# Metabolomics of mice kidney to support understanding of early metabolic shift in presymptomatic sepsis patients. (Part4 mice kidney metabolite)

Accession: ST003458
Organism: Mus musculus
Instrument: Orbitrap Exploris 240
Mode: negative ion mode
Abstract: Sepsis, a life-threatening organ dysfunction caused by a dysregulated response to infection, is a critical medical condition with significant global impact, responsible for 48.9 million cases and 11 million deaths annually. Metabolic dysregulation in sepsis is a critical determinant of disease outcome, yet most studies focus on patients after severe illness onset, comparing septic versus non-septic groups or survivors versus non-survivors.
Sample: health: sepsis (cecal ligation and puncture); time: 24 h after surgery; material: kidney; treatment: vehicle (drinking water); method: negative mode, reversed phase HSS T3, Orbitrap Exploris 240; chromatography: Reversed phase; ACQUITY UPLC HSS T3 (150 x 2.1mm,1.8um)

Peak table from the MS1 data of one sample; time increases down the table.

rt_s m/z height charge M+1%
398 601.321 9.0e4 - -
398 549.218 7.5e4 - -
399 827.394 3.4e5 2 85
399 421.137 3.1e5 - -
399 357.214 3.1e5 - -
399 858.384 3.1e5 1 43
399 371.230 2.7e5 1 21
399 375.131 2.6e5 - -
399 373.123 1.8e5 - -
399 229.119 1.4e5 - -
399 283.082 1.3e5 - -
399 421.209 1.3e5 - -
399 459.247 1.2e5 - -
399 713.395 1.2e5 - -
399 344.165 1.1e5 - -
399 916.453 1.1e5 1 59
399 526.211 8.7e4 - -
399 255.089 7.1e4 - -
399 279.084 4.6e5 - -
399 326.209 4.1e5 - -
399 474.171 2.5e5 - -
399 430.181 2.3e5 - -
399 159.066 2.3e5 - -
399 905.881 1.8e5 2 113
399 396.154 1.8e5 - -
399 360.177 1.7e5 - -
399 488.273 1.2e5 - -
399 471.208 1.0e5 - -
399 446.158 8.5e4 - -
399 522.255 7.0e4 - -
399 368.142 6.7e4 - -
400 314.209 4.0e5 1 13
400 404.192 4.0e5 - -
400 545.276 3.3e5 - -
400 357.178 2.9e5 1 20
400 380.230 2.6e5 1 16
400 241.119 2.3e5 - -
400 350.185 2.1e5 - -
400 429.235 2.1e5 - -
400 428.201 1.6e5 - -
400 435.225 1.5e5 - -
400 406.198 9.5e4 - -
400 542.244 9.3e4 - -
400 360.196 8.9e4 - -
400 320.162 8.9e4 - -
400 169.087 8.0e4 - -
400 433.257 7.9e4 - -
400 441.176 7.0e4 - -
401 558.387 4.3e5 1 28
401 344.183 3.8e5 1 23
401 572.403 3.1e5 - -
401 456.283 3.1e5 - -
401 274.112 2.7e5 - -
401 617.366 2.5e5 - -
401 260.150 2.3e5 - -
401 523.263 1.2e5 - -
401 560.367 1.1e5 - -
401 443.251 9.9e4 - -
401 716.287 9.3e4 - -
401 311.159 5.0e5 - -
401 343.096 4.6e5 - -
401 414.261 4.6e5 - -
401 638.280 3.1e5 2 66
401 883.936 2.9e5 2 72
401 615.409 2.5e5 - -
401 384.099 2.4e5 - -
401 333.067 2.0e5 - -
401 279.148 2.0e5 - -
401 372.099 1.8e5 - -
401 345.096 1.7e5 - -
401 368.036 1.6e5 - -
401 540.263 1.6e5 - -
401 379.146 1.5e5 - -
401 386.099 1.4e5 - -
401 529.299 1.4e5 - -
401 287.179 1.4e5 - -
401 411.084 1.3e5 - -
401 342.088 1.3e5 - -
401 328.149 1.2e5 - -
401 489.026 1.1e5 - -
401 348.193 9.8e4 - -
401 369.044 9.6e4 - -
401 503.309 9.6e4 - -
401 112.988 9.5e4 - -
401 571.310 9.1e4 - -
401 269.168 9.1e4 - -
401 203.087 8.2e4 - -
401 347.092 7.8e4 - -
401 401.071 7.7e4 - -
402 261.124 4.6e5 1 17
402 689.446 4.3e5 - -
402 570.221 4.0e5 1 27
402 358.198 3.6e5 - -
402 364.188 3.1e5 - -
402 458.262 1.7e5 - -
402 709.911 1.4e5 2 68
402 563.234 1.3e5 - -
402 572.255 1.2e5 - -
402 414.167 1.2e5 - -
402 409.091 1.1e5 - -
